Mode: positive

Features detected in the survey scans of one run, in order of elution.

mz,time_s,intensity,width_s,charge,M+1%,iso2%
557.458,1018,1.1e2,7,-,-,-
544.473,1018,8.5e1,14,-,-,-
672.552,1018,8.4e1,3,-,-,-
541.144,1018,7.3e1,5,-,-,-
453.407,1018,6.7e1,6,-,-,-
102.092,1018,5.4e1,9,-,-,-
557.099,1018,4.6e1,5,-,-,-
675.657,1018,3.7e1,3,-,-,-
535.490,1018,1.2e2,14,-,-,-
499.403,1018,9.5e1,7,-,-,-
501.406,1018,8.5e1,9,-,-,-
367.317,1018,6.9e1,8,-,-,-
790.609,1018,3.8e1,4,-,-,-
458.354,1018,3.6e1,3,-,-,-
464.417,1019,8.8e1,5,-,-,-
497.477,1019,5.9e1,6,-,-,-
743.443,1019,5.1e1,3,-,-,-
349.291,1019,4.9e1,6,-,-,-
724.626,1019,4.4e1,3,-,-,-
389.286,1019,3.4e1,4,-,-,-
789.484,1019,1.1e2,4,-,-,-
489.342,1019,6.6e1,3,-,-,-
567.572,1019,6.6e1,5,-,-,-
834.260,1019,5.2e1,4,3,123,-
700.584,1020,1.2e2,4,-,-,-
380.327,1020,8.7e1,13,-,-,-
423.354,1020,8.5e1,3,-,-,-
671.571,1020,7.2e1,4,-,-,-
738.490,1020,7.0e1,3,-,-,-
785.478,1020,6.7e1,2,-,-,-
793.576,1020,6.1e1,5,-,-,-
407.333,1020,5.6e1,5,-,-,-
417.316,1020,5.2e1,7,-,-,-
833.257,1020,4.9e1,7,-,-,-
792.592,1020,4.6e1,2,-,-,-
431.339,1020,3.4e1,5,-,-,-
510.501,1020,1.0e2,4,-,-,-
540.554,1020,7.7e1,7,-,-,-
726.619,1020,7.0e1,4,-,-,-
502.428,1020,6.9e1,5,-,-,-
146.985,1020,4.8e1,4,-,-,-
425.379,1021,7.3e1,2,-,-,-
644.619,1021,7.1e1,4,-,-,-
638.548,1021,5.7e1,5,-,-,-
663.653,1021,5.3e1,10,-,-,-
513.417,1021,9.8e1,17,-,-,-
478.424,1021,9.0e1,2,-,-,-
712.619,1021,8.6e1,7,-,-,-
716.236,1021,8.1e1,3,-,-,-
582.488,1021,6.7e1,6,-,-,-
354.290,1021,6.7e1,15,-,-,-
624.552,1021,5.8e1,4,-,-,-
694.589,1021,5.7e1,6,-,-,-
382.336,1021,4.7e1,8,-,-,-
700.570,1022,1.0e2,3,-,-,-
616.476,1022,9.8e1,3,-,-,-
663.484,1022,7.3e1,5,-,-,-
421.352,1022,7.2e1,9,-,-,-
525.422,1022,6.5e1,8,-,-,-
699.571,1022,6.5e1,5,-,-,-
457.360,1022,5.5e1,8,-,-,-
520.475,1022,1.2e2,10,-,-,-
447.360,1022,9.4e1,6,-,-,-
641.548,1022,8.4e1,4,-,-,-
419.334,1022,7.4e1,8,-,-,-
696.623,1022,6.7e1,4,-,-,-
514.423,1022,6.5e1,10,-,-,-
412.378,1022,6.3e1,5,-,-,-
434.371,1022,5.2e1,8,-,-,-
514.527,1022,3.8e1,7,-,-,-
648.639,1023,1.2e2,9,-,-,-
479.429,1023,1.2e2,10,-,-,-
495.453,1023,1.1e2,7,-,-,-
423.362,1023,1.0e2,12,-,-,-
501.413,1023,1.0e2,4,-,-,-
568.481,1023,9.9e1,4,-,-,-
499.403,1023,9.3e1,6,-,-,-
728.616,1023,8.6e1,5,-,-,-
640.568,1023,8.5e1,5,-,-,-
644.513,1023,7.9e1,4,-,-,-
405.320,1023,7.7e1,3,-,-,-
352.312,1023,6.2e1,7,-,-,-
497.399,1023,6.0e1,5,-,-,-
630.481,1023,5.9e1,7,-,-,-
706.714,1023,5.1e1,3,-,-,-
542.567,1023,3.9e1,6,-,-,-
921.717,1023,3.9e1,11,-,-,-
379.308,1023,1.1e2,23,-,-,-
461.381,1023,9.9e1,16,-,-,-
447.366,1023,9.6e1,8,-,-,-
698.610,1023,9.5e1,10,-,-,-
354.296,1023,6.7e1,6,-,-,-
716.565,1023,6.6e1,5,-,-,-
406.334,1023,6.3e1,8,-,-,-
740.648,1023,6.0e1,4,-,-,-
193.160,1023,3.5e1,3,-,-,-
568.579,1024,1.2e2,13,-,-,-
532.472,1024,1.1e2,4,-,-,-
597.516,1024,1.1e2,5,-,-,-
453.413,1024,1.0e2,10,-,-,-
